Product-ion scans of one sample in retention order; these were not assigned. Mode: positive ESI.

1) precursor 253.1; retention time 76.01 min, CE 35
150.9 42
151.9 44
206.0 60
211.2 7
218.0 29
226.1 13
235.5 8
236.1 100
237.2 8
239.1 9

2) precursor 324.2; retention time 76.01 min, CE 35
268.1 100

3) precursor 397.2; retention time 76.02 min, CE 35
206.7 5
247.2 6
252.9 6
267.2 8
283.2 8
351.0 6
361.2 6
365.5 6
379.2 100
380.0 5

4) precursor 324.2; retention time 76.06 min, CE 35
268.1 100

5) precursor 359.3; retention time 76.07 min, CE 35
251.2 12
265.2 4
278.1 13
323.2 8
341.3 100

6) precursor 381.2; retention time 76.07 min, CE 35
346.2 6
363.3 100
364.3 9

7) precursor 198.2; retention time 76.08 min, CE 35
68.9 67
81.0 72
82.8 97
92.9 53
94.9 56
97.0 100
107.0 68
111.0 52
121.0 86
180.1 46

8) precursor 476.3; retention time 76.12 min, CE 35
335.3 94
415.3 9
458.2 100

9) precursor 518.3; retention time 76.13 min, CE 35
183.9 100
500.3 66

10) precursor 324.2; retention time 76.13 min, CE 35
268.1 100

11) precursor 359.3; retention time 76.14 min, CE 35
247.2 4
251.2 11
265.2 11
278.3 22
298.4 4
313.3 4
315.3 5
323.1 8
341.2 100
344.0 5

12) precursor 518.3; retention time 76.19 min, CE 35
184.0 100
500.3 63

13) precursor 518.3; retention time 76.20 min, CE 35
184.0 100
185.0 15
500.5 23
501.3 41

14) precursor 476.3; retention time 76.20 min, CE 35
335.3 100
415.1 6
458.2 90

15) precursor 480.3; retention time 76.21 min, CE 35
184.0 35
462.3 100

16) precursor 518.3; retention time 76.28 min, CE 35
184.0 100
500.3 59

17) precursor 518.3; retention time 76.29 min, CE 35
184.0 100
185.0 19
500.5 20
501.3 49

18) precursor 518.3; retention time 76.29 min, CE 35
184.0 100
185.0 41
186.0 24
500.6 5
501.3 17
502.4 72

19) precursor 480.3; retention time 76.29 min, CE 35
184.1 43
462.4 100

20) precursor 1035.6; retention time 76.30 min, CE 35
500.4 37
518.3 100
532.3 6
701.3 14
976.4 4

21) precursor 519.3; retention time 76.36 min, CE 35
184.0 100
185.0 13
500.4 27
501.4 41

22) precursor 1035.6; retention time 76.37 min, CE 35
500.4 41
518.2 100
532.3 9
701.3 12

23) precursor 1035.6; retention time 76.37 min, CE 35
500.4 34
501.4 8
518.2 100
519.3 22
532.3 6
701.3 14

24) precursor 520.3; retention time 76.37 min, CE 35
184.0 100
185.1 41
186.0 27
501.7 9
502.4 83

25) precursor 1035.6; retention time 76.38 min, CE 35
500.3 34
501.3 33
502.4 7
518.3 86
519.2 100
520.3 20
532.3 6
533.3 5
701.2 10
702.2 13

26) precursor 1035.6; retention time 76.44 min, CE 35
500.3 44
518.2 100
532.3 5
701.3 14

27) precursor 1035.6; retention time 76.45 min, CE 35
500.3 38
501.3 10
518.2 100
519.2 22
532.3 6
701.2 12

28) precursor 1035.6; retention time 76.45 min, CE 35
500.4 41
501.4 41
502.4 5
518.2 100
519.2 100
520.3 17
532.3 6
533.3 8
701.3 8
702.2 12

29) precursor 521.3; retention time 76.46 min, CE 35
184.0 81
185.0 47
186.0 51
187.0 11
501.3 5
503.3 100

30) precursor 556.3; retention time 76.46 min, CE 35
163.0 7
497.2 100

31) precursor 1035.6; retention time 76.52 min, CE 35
500.4 35
501.3 7
518.2 100
519.2 21
532.3 6
701.3 14

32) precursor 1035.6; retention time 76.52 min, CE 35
500.3 37
501.3 40
502.4 22
518.2 84
519.2 100
520.2 53
533.3 7
701.2 6
702.2 16
703.2 11

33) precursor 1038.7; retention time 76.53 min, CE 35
500.4 23
501.4 41
502.4 30
503.6 11
518.3 66
519.3 99
520.3 100
521.3 31
702.3 14
703.2 16

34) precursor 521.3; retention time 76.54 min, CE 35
184.0 80
185.0 46
186.0 64
187.1 13
501.4 11
503.3 100

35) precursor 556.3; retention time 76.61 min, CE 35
497.1 100
537.5 6
538.6 7

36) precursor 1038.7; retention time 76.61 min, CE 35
500.4 27
501.4 28
502.4 44
518.2 54
519.3 100
520.3 83
521.3 38
534.4 9
702.1 9
703.2 10

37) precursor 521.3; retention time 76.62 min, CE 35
184.0 83
185.0 44
186.0 56
187.1 12
501.3 9
502.5 11
503.4 100

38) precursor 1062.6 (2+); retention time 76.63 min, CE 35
518.2 44
572.3 59
675.3 98
1035.3 100
1088.4 93
1089.3 63
1103.2 29
1605.8 54
1606.6 95
1607.6 22

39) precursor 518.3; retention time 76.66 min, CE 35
183.9 100
500.3 61

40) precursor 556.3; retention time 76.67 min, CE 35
497.2 100

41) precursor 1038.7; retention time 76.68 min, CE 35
500.3 26
501.4 68
502.5 39
503.4 14
518.3 59
519.3 86
520.3 100
521.3 33
703.3 28
704.2 11

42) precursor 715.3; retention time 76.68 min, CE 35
353.1 38
371.1 60
517.3 65
537.8 69
589.2 47
594.5 47
595.3 34
599.7 76
654.0 62
696.4 100

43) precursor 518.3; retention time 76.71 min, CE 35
184.0 100
500.3 59

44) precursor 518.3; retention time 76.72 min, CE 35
184.0 100
185.0 27
500.6 7
501.3 67

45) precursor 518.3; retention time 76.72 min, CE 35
184.0 100
185.0 45
185.9 27
501.8 8
502.5 92

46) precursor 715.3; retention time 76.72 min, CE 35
310.8 45
327.6 28
335.2 34
406.2 29
412.9 37
518.3 26
537.9 91
617.2 29
620.4 49
697.1 100

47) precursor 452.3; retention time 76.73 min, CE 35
184.0 16
311.3 62
391.1 4
434.2 100

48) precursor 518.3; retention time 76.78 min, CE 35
184.0 100
500.3 63

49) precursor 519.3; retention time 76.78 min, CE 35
184.0 100
185.0 18
500.5 29
501.3 41

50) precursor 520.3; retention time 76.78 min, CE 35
184.0 89
185.0 41
186.0 29
502.4 100

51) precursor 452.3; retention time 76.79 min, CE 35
184.1 15
278.8 56
279.7 19
311.3 57
315.3 8
317.3 11
332.3 13
391.2 17
408.3 8
434.3 100

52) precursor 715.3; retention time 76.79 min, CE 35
371.1 47
493.3 64
538.1 62
541.8 45
545.5 50
573.4 45
594.2 82
653.8 57
678.6 62
696.4 100

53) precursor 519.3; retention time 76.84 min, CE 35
184.0 100
185.0 22
501.3 73

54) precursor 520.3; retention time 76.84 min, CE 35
183.9 100
184.9 42
186.0 29
502.3 92

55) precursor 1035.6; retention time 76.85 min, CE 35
500.3 33
518.3 100
532.4 4
701.1 11

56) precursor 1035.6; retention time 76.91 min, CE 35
500.3 54
518.3 100
532.3 7
631.5 4
701.1 11

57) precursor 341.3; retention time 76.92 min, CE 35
307.3 4
325.2 100

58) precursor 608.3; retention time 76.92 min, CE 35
348.1 100

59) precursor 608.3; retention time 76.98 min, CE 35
348.1 100

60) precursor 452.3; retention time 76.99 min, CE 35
280.7 4
311.3 7
312.3 64
392.1 5
435.1 100

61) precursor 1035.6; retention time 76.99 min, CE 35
500.4 36
518.3 100
532.4 10

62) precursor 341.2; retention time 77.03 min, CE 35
307.3 4
325.2 100

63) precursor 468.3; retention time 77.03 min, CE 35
184.0 34
450.3 100

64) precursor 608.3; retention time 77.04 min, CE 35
348.1 100

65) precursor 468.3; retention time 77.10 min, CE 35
183.9 31
450.3 100

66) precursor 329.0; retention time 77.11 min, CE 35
98.8 6
174.9 21
176.9 8
250.9 58
252.8 100
310.2 42
311.2 10

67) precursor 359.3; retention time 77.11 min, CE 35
247.3 8
251.2 13
323.1 8
341.2 100

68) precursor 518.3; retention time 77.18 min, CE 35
184.0 100
500.3 60

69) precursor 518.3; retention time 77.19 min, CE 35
183.9 100
185.0 22
500.6 14
501.3 53

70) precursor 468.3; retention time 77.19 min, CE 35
184.0 31
450.3 100

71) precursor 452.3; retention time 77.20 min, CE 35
184.1 7
311.3 68
332.5 7
365.9 4
434.1 100

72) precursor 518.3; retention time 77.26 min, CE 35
184.0 100
500.3 63

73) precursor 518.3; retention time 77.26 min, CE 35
183.9 100
185.0 24
500.5 11
501.3 60

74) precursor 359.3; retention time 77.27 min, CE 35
251.2 12
265.3 6
323.3 9
341.2 100

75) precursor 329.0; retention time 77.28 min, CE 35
98.9 7
175.0 17
176.8 11
250.5 19
251.1 32
252.8 100
310.2 50
311.3 16

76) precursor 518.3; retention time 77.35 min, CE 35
184.0 100
500.3 55

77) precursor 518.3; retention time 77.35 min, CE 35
184.0 100
185.0 24
501.3 82

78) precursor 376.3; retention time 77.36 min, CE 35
225.2 8
231.0 10
286.5 21
327.1 15
340.4 28
341.3 100
358.1 51
359.1 42
361.1 12
367.4 8

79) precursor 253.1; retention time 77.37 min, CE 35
146.1 7
150.7 19
151.9 21
206.0 53
210.1 5
218.1 22
226.1 5
236.0 100
237.1 7
239.0 9

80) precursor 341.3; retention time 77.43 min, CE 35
325.2 100

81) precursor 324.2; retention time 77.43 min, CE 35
268.1 100

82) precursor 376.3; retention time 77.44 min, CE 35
260.2 10
262.8 8
285.9 15
300.1 11
319.2 8
327.1 9
340.4 12
341.2 53
358.2 65
359.1 100

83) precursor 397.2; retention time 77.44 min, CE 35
207.1 7
241.3 4
271.1 7
297.1 6
303.4 6
338.4 4
351.0 5
360.5 5
379.3 100
380.2 7

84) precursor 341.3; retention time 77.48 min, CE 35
325.2 100

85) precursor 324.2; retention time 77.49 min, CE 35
268.1 100

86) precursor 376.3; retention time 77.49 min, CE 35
205.0 20
286.0 29
286.8 26
313.1 15
323.3 22
330.9 20
341.4 54
355.6 28
358.1 94
359.0 100

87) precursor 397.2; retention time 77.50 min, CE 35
307.1 6
309.2 7
339.2 6
351.2 8
352.2 11
378.5 30
379.3 100
380.2 18
387.7 6
391.2 6

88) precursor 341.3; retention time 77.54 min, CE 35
325.2 100

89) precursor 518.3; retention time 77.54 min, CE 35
184.0 35
185.0 16
186.1 11
335.3 18
500.3 6
502.3 100

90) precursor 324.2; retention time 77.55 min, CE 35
268.1 100

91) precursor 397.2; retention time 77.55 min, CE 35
213.3 5
266.9 5
303.3 8
379.2 100

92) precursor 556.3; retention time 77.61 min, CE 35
497.2 100
538.0 8

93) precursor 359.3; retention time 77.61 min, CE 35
251.3 17
265.1 6
278.7 7
315.4 6
323.2 6
341.1 100

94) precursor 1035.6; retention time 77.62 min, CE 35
500.4 35
518.3 100
532.5 8
621.3 10

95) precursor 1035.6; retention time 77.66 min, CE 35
500.3 33
518.3 100
532.5 7
621.2 9

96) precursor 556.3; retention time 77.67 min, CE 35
497.2 100
537.8 4

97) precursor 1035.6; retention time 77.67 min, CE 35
500.3 29
501.4 13
518.3 100
519.3 39
532.4 6
621.2 9

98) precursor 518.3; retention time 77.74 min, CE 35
184.0 31
500.3 100

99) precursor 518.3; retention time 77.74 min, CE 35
183.9 54
185.0 8
500.4 72
501.3 100

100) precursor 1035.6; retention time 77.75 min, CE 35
500.3 35
518.4 100
532.4 6
621.3 9

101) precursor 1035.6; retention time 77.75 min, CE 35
500.3 36
501.4 6
518.3 100
519.3 17
532.3 6
621.2 10

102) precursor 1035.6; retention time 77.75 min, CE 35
500.3 29
501.3 37
502.4 9
518.3 85
519.3 100
520.4 22
532.3 8
533.4 5
621.3 8
622.3 11

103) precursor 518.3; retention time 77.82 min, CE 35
184.0 34
500.3 100

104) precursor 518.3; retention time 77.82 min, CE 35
183.9 52
185.0 6
500.3 68
501.3 100

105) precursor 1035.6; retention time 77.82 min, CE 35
500.3 36
501.5 9
518.3 100
519.3 26
532.3 8
621.2 11

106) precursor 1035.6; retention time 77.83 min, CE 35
500.4 32
501.3 32
502.4 8
518.3 83
519.3 100
520.3 28
532.4 8
533.3 6
621.2 7
622.3 10

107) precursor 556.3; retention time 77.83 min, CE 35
317.2 4
497.2 100
500.1 5

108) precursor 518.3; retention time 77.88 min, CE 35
184.1 33
500.3 100

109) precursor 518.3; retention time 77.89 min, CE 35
184.0 60
185.1 7
500.4 100
501.4 93

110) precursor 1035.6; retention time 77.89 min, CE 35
500.3 28
501.3 35
502.4 15
518.3 80
519.3 100
520.4 45
532.3 7
533.3 7
621.2 5
622.2 8

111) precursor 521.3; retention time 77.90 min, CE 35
184.0 17
185.0 9
186.0 10
336.3 16
501.3 8
502.7 10
503.5 100

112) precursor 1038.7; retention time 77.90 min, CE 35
500.4 19
501.4 33
502.4 28
503.4 11
518.3 57
519.3 100
520.4 85
521.4 21
534.3 7
623.2 14

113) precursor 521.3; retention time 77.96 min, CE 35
184.0 15
185.0 9
185.9 11
335.3 5
336.2 20
501.4 7
503.3 100

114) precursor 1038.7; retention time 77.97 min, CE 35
500.3 16
501.3 31
502.3 33
503.3 15
518.3 44
519.3 100
520.4 87
521.3 38
622.2 9
623.2 8

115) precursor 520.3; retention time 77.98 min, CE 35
184.0 37
185.0 11
501.3 100
502.3 39

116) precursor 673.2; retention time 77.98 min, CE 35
373.2 30
443.2 42
446.4 100
473.1 52
518.5 66
544.5 33
575.4 31
624.4 29
653.9 36
655.0 58

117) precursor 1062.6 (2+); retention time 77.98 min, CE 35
500.3 12
518.4 17
572.3 10
675.2 8
1035.3 100
1088.4 95
1502.9 8
1604.4 11
1605.8 47
1606.6 84

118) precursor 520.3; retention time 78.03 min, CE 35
184.0 41
185.0 11
186.0 5
335.3 10
501.3 100
502.4 64

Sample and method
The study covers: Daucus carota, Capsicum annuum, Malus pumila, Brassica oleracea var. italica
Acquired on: LTQ-FT (Thermo Fisher Scientific)
Sample: organism: Brassica rapa var. pekinensis; isolate: KDRI2022_SE62_KP005; tissue: shoot
Dataset: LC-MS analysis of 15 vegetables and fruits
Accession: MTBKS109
